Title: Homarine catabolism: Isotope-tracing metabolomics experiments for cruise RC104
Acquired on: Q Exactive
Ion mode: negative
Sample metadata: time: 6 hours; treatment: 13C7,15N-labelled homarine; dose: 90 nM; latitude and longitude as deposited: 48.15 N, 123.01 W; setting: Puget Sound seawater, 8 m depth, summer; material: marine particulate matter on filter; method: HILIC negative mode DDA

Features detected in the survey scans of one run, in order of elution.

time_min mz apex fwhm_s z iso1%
2.68 61.0141 2.0e4 43 - -
2.68 246.9297 1.7e4 35 - -
2.68 178.8146 1.4e4 15 - -
2.71 61.0009 1.1e5 9 - -
2.71 141.0004 8.0e4 35 - -
2.71 212.0171 4.1e4 8 - -
2.71 135.0666 1.8e4 59 - -
2.71 188.0922 1.6e4 25 - -
2.71 211.0667 1.3e4 13 - -
2.75 88.0391 7.2e4 95 - -
2.75 122.0349 5.2e4 18 - -
2.75 156.9422 3.8e4 26 - -
2.75 100.0392 3.0e4 9 - -
2.75 173.0825 2.5e4 28 - -
2.75 110.0429 2.3e4 16 - -
2.75 84.0272 1.8e4 28 - -
2.75 138.0299 1.7e4 35 - -
2.75 141.0183 1.3e4 9 - -
2.75 400.8677 1.3e4 31 - -
2.77 113.0233 3.1e4 35 - -
2.79 109.0095 9.2e4 27 - -
2.79 176.8166 1.6e4 14 - -
2.79 61.0032 1.2e4 12 - -
2.81 95.0238 6.6e4 36 - -
2.81 133.0859 2.1e4 17 - -
2.81 132.0193 1.9e4 22 - -
2.81 164.0821 1.9e4 35 - -
2.81 92.0323 1.5e4 29 - -
2.81 110.0235 1.3e4 38 - -
2.84 157.0511 4.2e4 5 - -
2.84 94.0286 2.5e4 28 - -
2.88 125.0345 5.0e4 30 - -
2.88 100.0028 1.3e4 18 - -
2.90 131.0353 8.2e4 4 - -
2.90 171.0668 6.7e4 19 - -
2.90 157.0511 5.4e4 4 - -
2.90 146.0350 2.8e4 19 - -
2.90 160.0508 2.5e4 14 - -
2.90 133.0397 2.4e4 45 - -
2.90 164.0457 2.2e4 11 - -
